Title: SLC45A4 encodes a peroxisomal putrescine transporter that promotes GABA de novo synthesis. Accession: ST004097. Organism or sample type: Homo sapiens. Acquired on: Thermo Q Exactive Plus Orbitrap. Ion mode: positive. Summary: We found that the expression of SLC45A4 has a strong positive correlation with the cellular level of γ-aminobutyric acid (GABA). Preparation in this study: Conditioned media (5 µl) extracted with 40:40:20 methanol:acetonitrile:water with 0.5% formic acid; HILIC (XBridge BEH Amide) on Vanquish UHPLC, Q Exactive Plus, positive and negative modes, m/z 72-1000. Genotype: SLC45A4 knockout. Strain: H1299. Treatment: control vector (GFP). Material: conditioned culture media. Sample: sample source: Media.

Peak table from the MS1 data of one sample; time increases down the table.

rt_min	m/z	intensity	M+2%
2.22	225.072	9.1e4	-
2.22	540.890	8.0e4	-
2.22	593.905	6.9e4	-
2.22	478.860	6.8e4	-
2.22	567.942	6.6e4	-
2.22	595.913	6.4e4	-
2.22	573.912	6.3e4	-
2.22	183.062	5.7e4	-
2.22	242.053	5.6e4	-
2.22	593.937	5.4e4	-
2.22	223.058	5.3e4	-
2.22	495.868	4.5e4	-
2.22	577.872	4.2e4	-
2.23	584.357	2.4e5	-
2.23	540.331	2.2e5	-
2.23	628.383	2.1e5	-
2.23	574.913	6.9e4	-
2.23	205.994	5.2e4	-
2.23	512.895	4.7e4	-
2.23	173.129	4.4e4	-
2.23	518.819	9.3e4	-
2.24	258.030	6.1e4	-
2.24	562.845	1.4e5	-
2.24	694.422	1.2e5	-
2.24	452.278	4.5e4	-
2.25	650.396	2.0e5	-
2.25	139.018	4.8e4	-
2.25	716.435	9.7e4	-
2.25	219.110	8.2e4	-
2.26	672.409	1.8e5	-
2.26	628.885	1.4e5	-
2.26	474.291	9.5e4	-
2.27	694.924	8.6e4	-
2.27	673.412	5.3e4	-
2.27	322.213	4.5e4	-
2.27	218.034	4.3e4	-
2.27	518.318	1.6e5	-
2.28	716.937	6.3e4	-
2.28	738.448	5.9e4	-
2.29	166.052	1.1e5	-
2.31	167.093	1.6e5	-
2.31	256.014	1.2e5	-
2.31	593.905	5.5e4	-
2.31	577.872	4.9e4	-
2.31	573.911	4.9e4	-
2.31	577.913	4.7e4	-
2.31	589.962	4.6e4	-
2.31	203.934	5.5e4	-
2.31	591.938	5.4e4	-
2.31	95.025	4.3e4	-
2.34	199.073	4.5e4	-
2.34	134.060	5.1e4	-
2.38	202.144	4.7e4	-
2.40	133.983	1.1e5	-
2.42	577.914	6.0e4	-
2.42	591.938	5.4e4	-
2.42	478.860	5.3e4	-
2.42	74.061	4.3e4	-
2.42	495.869	4.3e4	-
2.43	141.102	4.5e4	-
2.43	668.823	4.4e4	-
2.43	512.896	4.3e4	-
2.44	230.248	4.4e4	-
2.45	162.907	1.4e5	-
2.45	393.298	4.2e4	-
2.47	167.082	6.3e4	-
2.47	238.165	4.5e4	-
2.48	262.982	5.0e4	-
2.53	150.055	1.4e5	-
2.53	577.872	4.7e4	-
2.54	610.932	1.0e5	-
2.54	593.905	5.6e4	-
2.54	567.942	5.5e4	-
2.54	573.911	5.4e4	-
2.54	478.860	5.4e4	-
2.54	536.886	5.2e4	-
2.54	256.024	4.7e4	-
2.54	591.938	4.3e4	-
2.54	232.023	7.1e4	-
2.54	169.069	4.6e4	-
2.57	128.954	4.6e4	-
2.61	595.911	5.4e4	-
2.61	536.886	4.3e4	-
2.63	399.178	4.3e4	-
2.73	233.005	4.6e4	-
2.74	478.860	5.6e4	-
2.74	595.935	2.0e5	-
2.74	240.028	1.8e5	-
2.74	570.940	1.5e5	-
2.74	610.932	1.1e5	-
2.74	239.978	1.0e5	-
2.74	227.991	9.0e4	-
2.74	612.941	8.9e4	-
2.74	593.905	7.9e4	-
2.74	574.912	7.2e4	-
2.74	557.916	7.2e4	-
2.74	567.942	5.8e4	-
2.74	591.938	5.8e4	-
2.74	536.886	5.3e4	-
2.74	595.912	5.2e4	-
2.74	577.914	4.5e4	-
2.75	163.983	4.6e4	-
2.77	183.010	4.6e4	-
2.78	159.028	1.3e5	-
2.79	233.079	7.1e4	-
2.80	342.239	4.4e4	-
2.82	536.886	4.9e4	-
2.82	114.067	2.3e5	-
2.85	248.170	6.2e4	-
2.86	201.997	6.8e4	-
2.86	528.181	6.2e4	-
2.87	199.999	5.3e4	-
2.88	159.970	9.2e4	-
2.88	176.997	1.6e5	-
2.88	610.932	1.2e5	-
2.88	615.941	1.0e5	-
2.88	216.028	8.9e4	-
2.88	567.942	6.4e4	-
2.88	591.938	6.2e4	-
2.88	595.913	4.8e4	-
2.88	577.872	4.6e4	-
2.88	573.911	4.3e4	-
2.89	157.974	2.2e5	-
2.89	593.905	5.8e4	-
2.89	141.983	1.1e5	-
2.90	158.013	5.2e4	-
2.94	120.056	4.9e4	-
2.94	140.068	4.9e4	-
2.95	202.001	1.3e5	-
2.95	280.954	6.8e4	-
2.96	595.935	1.6e5	-
2.96	612.942	8.5e4	-
2.96	242.023	7.1e4	-
2.96	593.905	6.0e4	-
2.96	574.912	6.0e4	-
2.96	580.910	5.8e4	-
2.96	567.942	4.9e4	-
2.96	577.872	4.2e4	-
2.98	146.019	5.0e4	-
2.99	276.003	4.9e4	-
3.02	241.973	4.8e4	-
3.07	650.396	4.2e4	-
3.08	80.949	1.6e5	-
3.09	214.943	7.8e4	-
3.09	201.073	8.6e4	-
3.10	210.134	2.3e5	-
3.10	216.940	5.9e4	-
3.10	187.058	4.6e4	-
3.10	117.114	4.2e4	-
3.12	82.946	7.2e4	-
3.12	185.129	4.7e4	-
3.12	198.011	2.0e5	-
3.12	156.984	1.4e5	-
3.12	718.023	9.9e4	-
3.12	241.095	7.9e4	-
3.12	209.987	7.9e4	-
3.12	720.020	7.5e4	-
3.12	153.091	6.1e4	-
3.12	714.028	4.8e4	-
3.12	228.196	4.2e4	-
3.13	249.073	1.8e5	-
3.13	196.036	4.8e4	-
3.13	168.961	4.8e4	-
3.13	178.072	4.5e4	-
3.13	118.061	4.5e4	-
3.13	196.007	4.3e4	-
3.13	215.983	1.7e5	-
3.13	222.062	6.1e4	-
3.13	223.046	5.9e4	-
3.13	198.062	5.9e4	-
3.13	205.083	4.2e4	-
3.14	115.062	5.4e4	-
3.14	179.057	5.3e4	-
3.14	194.010	5.0e4	-
3.15	141.041	1.9e5	-
3.16	217.980	1.1e5	-
3.16	668.822	7.4e4	-
3.16	251.041	5.2e4	-
3.17	550.914	1.4e5	-
3.17	619.882	1.3e5	-
3.17	610.932	1.1e5	-
3.17	478.861	1.0e5	-
3.17	612.943	9.6e4	-
3.17	573.912	7.5e4	-
3.17	552.061	7.3e4	-
3.17	512.896	6.3e4	-
3.17	495.869	6.0e4	-
3.17	540.890	5.8e4	-
3.17	591.938	1.8e5	45
3.17	574.912	1.5e5	-
3.17	174.957	1.2e5	-
3.17	567.941	9.9e4	-
3.17	533.886	6.2e4	-
3.17	593.905	4.7e4	-
3.22	338.050	1.6e5	-
3.22	391.054	4.8e4	-
3.23	710.071	5.2e4	-
3.23	340.047	1.3e5	-
3.23	336.053	7.8e4	-
3.24	714.065	1.2e5	-
3.25	150.113	1.1e5	-
3.25	716.061	9.0e4	-
3.25	553.059	7.5e4	-
3.25	342.044	5.3e4	-
3.25	253.128	4.5e4	-
3.25	551.062	5.4e4	-
3.26	707.076	9.9e4	-
3.26	874.073	4.5e4	-
3.26	393.051	4.3e4	-
3.26	721.055	7.6e4	-
3.26	252.171	4.6e4	-
3.28	719.058	1.9e5	-
3.28	444.057	8.6e4	-
3.28	323.197	4.5e4	-
3.29	228.098	5.6e4	-
3.29	179.041	4.8e4	-
3.29	446.054	1.0e5	-
3.29	554.057	6.7e4	-
3.29	497.060	4.7e4	-
3.30	448.051	6.9e4	-
3.30	501.054	5.3e4	-
3.30	668.823	7.5e4	-
3.30	556.886	6.4e4	-
3.30	499.057	6.3e4	-
3.30	183.102	5.0e4	-
3.30	322.213	4.9e4	-
3.31	533.885	1.3e5	-
3.31	567.941	1.3e5	-
3.31	256.264	6.6e4	-
3.31	568.922	4.8e4	-
3.31	550.914	2.4e5	-
3.31	612.943	1.6e5	-
3.31	580.910	1.5e5	-
3.31	539.883	1.4e5	-
3.31	610.932	1.4e5	-
3.31	116.046	1.4e5	-
3.31	611.944	1.1e5	-
3.31	573.912	9.3e4	-
3.31	593.905	7.7e4	-
3.31	495.869	7.5e4	-
3.31	589.941	7.3e4	-
3.31	512.896	7.0e4	-
3.31	284.295	5.8e4	-
3.31	570.918	5.7e4	-
3.31	474.291	4.4e4	-
3.31	207.124	4.2e4	-
3.32	685.849	4.7e4	-
3.32	107.071	4.6e4	-
3.34	210.080	5.4e4	-
3.34	232.047	9.5e4	-
3.34	169.127	4.5e4	-
3.35	586.964	9.0e4	-
3.36	138.030	1.8e5	-
3.36	478.861	1.2e5	-
3.36	577.913	1.1e5	-
3.36	589.962	7.9e4	-
3.36	111.067	5.4e4	-
3.38	344.207	5.7e4	-
3.38	158.067	5.3e4	-
3.38	305.157	5.7e4	-
3.38	232.066	5.6e4	-
3.39	250.057	1.4e5	-
3.39	73.029	4.4e4	-
3.39	158.056	7.2e4	-
3.39	198.062	6.5e4	-
3.39	402.234	4.4e4	-
3.40	184.035	5.3e4	-
3.40	178.072	4.5e4	-
3.40	139.062	1.1e5	-
3.40	172.097	4.4e4	-
3.40	202.144	4.3e4	-
3.41	113.046	1.1e5	-
3.41	593.905	5.4e4	-
3.41	156.102	4.5e4	-
3.41	276.196	4.3e4	-
3.41	672.409	4.2e4	-
3.42	130.061	5.5e4	-
3.42	121.040	4.6e4	-
3.42	185.129	4.3e4	-
3.42	221.078	1.8e5	-
3.42	243.064	6.2e4	-
3.42	714.028	4.3e4	-
3.43	152.057	1.4e5	-
3.43	143.057	8.3e4	-
3.43	113.035	7.7e4	-
3.43	211.984	6.4e4	-
3.43	328.212	4.9e4	-
3.43	183.051	1.3e5	-
3.43	140.046	8.9e4	-
3.43	209.129	4.5e4	-
3.43	228.196	4.5e4	-
3.44	189.074	6.9e4	-
3.44	155.076	4.9e4	-
3.44	234.170	4.7e4	-
3.44	235.118	4.5e4	-
3.44	182.067	1.2e5	-
3.44	297.217	1.2e5	-
3.44	716.025	7.9e4	-
3.44	216.940	5.7e4	-
3.44	188.128	4.9e4	-
3.45	274.201	1.3e5	-
3.45	158.981	4.6e4	-
3.45	120.056	4.3e4	-
3.46	275.110	7.1e4	-
3.46	613.944	4.8e4	-
3.46	324.275	4.2e4	-
3.46	221.900	4.5e4	-
3.47	231.084	1.4e5	-
3.47	187.058	4.8e4	-
3.47	304.285	4.4e4	-
3.47	119.086	4.3e4	-
3.47	180.873	4.3e4	-
3.48	159.092	2.3e5	-
3.48	403.101	5.0e4	-
3.48	153.091	4.7e4	-
3.49	214.943	8.4e4	-
3.50	201.073	1.0e5	-
3.50	173.916	4.3e4	-
3.50	668.822	5.4e4	-
3.50	574.938	5.3e4	-
3.50	279.074	5.0e4	-
3.50	157.076	4.6e4	-
3.50	495.869	4.2e4	-
3.51	596.937	6.3e4	-
3.51	564.360	4.4e4	-
3.51	297.936	5.9e4	-
3.51	366.140	4.6e4	-
3.51	168.138	4.3e4	-
3.55	338.108	4.7e4	-
3.55	620.885	4.5e4	-
3.55	233.005	4.2e4	-
3.55	178.108	4.2e4	-
3.58	198.186	4.3e4	-
3.59	668.823	4.8e4	-
3.60	512.895	4.9e4	-
3.60	617.887	4.7e4	-
3.60	613.944	4.5e4	-
3.60	657.945	4.4e4	-
3.60	596.938	5.3e4	-
3.60	586.964	5.1e4	-
3.60	533.887	4.4e4	-
3.65	668.823	5.4e4	-
3.65	126.066	4.3e4	-
3.66	130.098	5.0e4	-
3.66	135.114	7.0e4	-
3.68	238.165	4.5e4	-
3.69	242.053	5.2e4	-
3.70	121.084	1.2e5	-
3.71	216.028	8.4e4	-
3.71	342.239	5.1e4	-
3.71	174.082	4.2e4	-
3.71	203.996	7.7e4	-
3.71	282.155	5.6e4	-
3.71	241.148	5.2e4	-
3.71	166.055	4.8e4	-
3.71	430.265	4.4e4	-
3.71	460.312	4.4e4	-
3.72	586.964	1.8e5	-
3.72	574.938	1.7e5	-
3.72	617.887	1.7e5	-
3.72	596.916	1.3e5	-
3.72	685.849	1.2e5	-
3.72	828.677	1.1e5	-
3.72	103.055	9.7e4	-
3.72	146.980	8.1e4	-
3.72	799.765	7.4e4	-
3.72	593.906	6.7e4	-
3.72	476.865	6.1e4	-
3.72	631.965	6.1e4	-
3.72	199.999	6.0e4	-
3.72	672.408	5.2e4	-
3.72	636.908	4.9e4	-
3.72	399.178	4.4e4	-
3.72	95.025	4.3e4	-
3.72	468.390	4.2e4	-
3.72	668.822	1.9e5	-
3.72	495.869	1.9e5	-
3.72	657.944	1.8e5	-
3.72	575.914	1.3e5	-
3.72	930.710	9.7e4	-
3.72	570.919	7.7e4	-
3.72	488.395	5.2e4	-
3.72	635.856	4.9e4	-
3.72	504.338	4.9e4	-
3.72	296.171	4.5e4	-
3.73	564.890	6.4e4	-
3.73	599.854	5.0e4	-
3.73	666.828	4.8e4	-
3.73	181.134	4.5e4	-
3.73	205.994	5.2e4	-
3.73	389.257	4.4e4	-
3.75	256.014	2.1e5	-
3.75	345.931	5.6e4	-
3.75	385.278	4.2e4	-
3.75	533.886	1.9e5	-
3.75	204.994	1.1e5	-
3.75	295.158	5.1e4	-
3.75	369.223	4.8e4	-
3.76	573.912	2.2e5	-
3.76	613.944	1.7e5	-
